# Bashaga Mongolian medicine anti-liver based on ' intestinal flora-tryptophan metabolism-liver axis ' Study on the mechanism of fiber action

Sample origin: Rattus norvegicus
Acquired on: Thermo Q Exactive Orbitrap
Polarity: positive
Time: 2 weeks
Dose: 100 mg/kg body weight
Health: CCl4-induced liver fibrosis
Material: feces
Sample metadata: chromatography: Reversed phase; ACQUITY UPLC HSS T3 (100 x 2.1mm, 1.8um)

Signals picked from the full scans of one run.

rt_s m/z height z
103 126.0552 7.2e5 -
103 154.0838 6.5e5 -
103 397.0422 4.8e5 -
103 317.0912 4.5e5 -
103 205.0818 4.1e5 -
103 325.1129 3.3e5 -
103 374.1553 2.9e5 -
103 304.0111 2.6e5 -
103 113.0236 2.1e5 -
103 261.1081 1.8e5 -
105 276.1188 2.0e6 -
105 337.1060 1.2e6 -
105 405.1864 9.6e5 -
105 259.1400 8.1e5 -
105 255.1337 7.2e5 -
105 188.0917 6.3e5 -
105 172.0716 5.8e5 -
105 203.1026 4.9e5 -
105 220.1179 4.5e5 -
105 253.1292 4.5e5 -
105 254.1135 4.4e5 -
105 239.0809 4.3e5 -
105 216.0978 4.2e5 -
105 232.1178 3.8e5 -
105 248.1129 3.7e5 -
105 299.1346 3.7e5 -
105 118.1229 3.4e5 -
105 234.0972 3.3e5 -
105 239.1138 2.7e5 -
105 260.1240 2.7e5 -
105 216.0865 2.6e5 -
105 182.0561 2.6e5 -
105 213.1233 2.5e5 -
105 127.0503 2.4e5 -
105 244.0927 2.4e5 -
105 210.0795 2.4e5 -
105 292.1391 2.4e5 -
105 215.1265 2.4e5 -
105 279.0160 2.4e5 -
105 337.0213 2.3e5 -
105 143.0815 2.3e5 -
105 384.1497 2.3e5 -
105 198.0762 2.1e5 -
105 247.1288 2.1e5 -
105 125.0711 2.0e5 -
105 192.0865 2.0e5 -
105 339.0117 1.9e5 -
105 264.1078 1.8e5 -
108 176.0917 2.3e6 -
108 266.1596 2.1e6 -
108 130.0864 1.9e6 -
108 140.0706 1.6e6 -
108 246.1083 1.6e6 -
108 203.1502 1.6e6 -
108 219.0974 1.5e6 -
108 290.1344 1.5e6 -
108 190.1073 1.5e6 -
108 154.0498 1.4e6 -
108 202.0821 1.3e6 -
108 114.0665 1.2e6 -
108 198.0873 1.0e6 -
108 208.1543 9.9e5 -
108 307.1497 7.5e5 -
108 184.0605 7.2e5 -
108 123.0555 7.0e5 -
108 129.1023 7.0e5 -
108 280.1389 6.4e5 -
108 230.1134 6.4e5 -
108 322.1493 6.3e5 -
108 230.0957 6.0e5 -
108 170.0811 6.0e5 -
108 227.1137 5.9e5 -
108 301.1504 5.5e5 -
108 222.1334 5.4e5 -
108 204.1230 5.2e5 -
108 320.1451 5.1e5 -
108 229.1296 4.9e5 -
108 303.1183 4.8e5 -
108 249.1079 4.7e5 -
108 187.1076 4.7e5 -
108 262.1283 4.2e5 -
108 215.1026 4.1e5 -
108 185.0921 4.1e5 -
108 201.0869 3.9e5 -
108 233.1130 3.9e5 -
108 172.0968 3.7e5 -
108 217.1181 3.7e5 -
108 128.0707 3.6e5 -
108 202.1074 3.6e5 -
108 305.1341 3.5e5 -
108 172.1080 3.5e5 -
108 171.1127 3.3e5 -
108 366.1397 3.2e5 -
108 142.0862 3.2e5 -
108 101.0601 3.1e5 -
108 188.1030 3.0e5 -
108 252.1079 2.9e5 -
108 171.0763 2.9e5 -
108 276.1441 2.8e5 -
108 255.0974 2.6e5 -
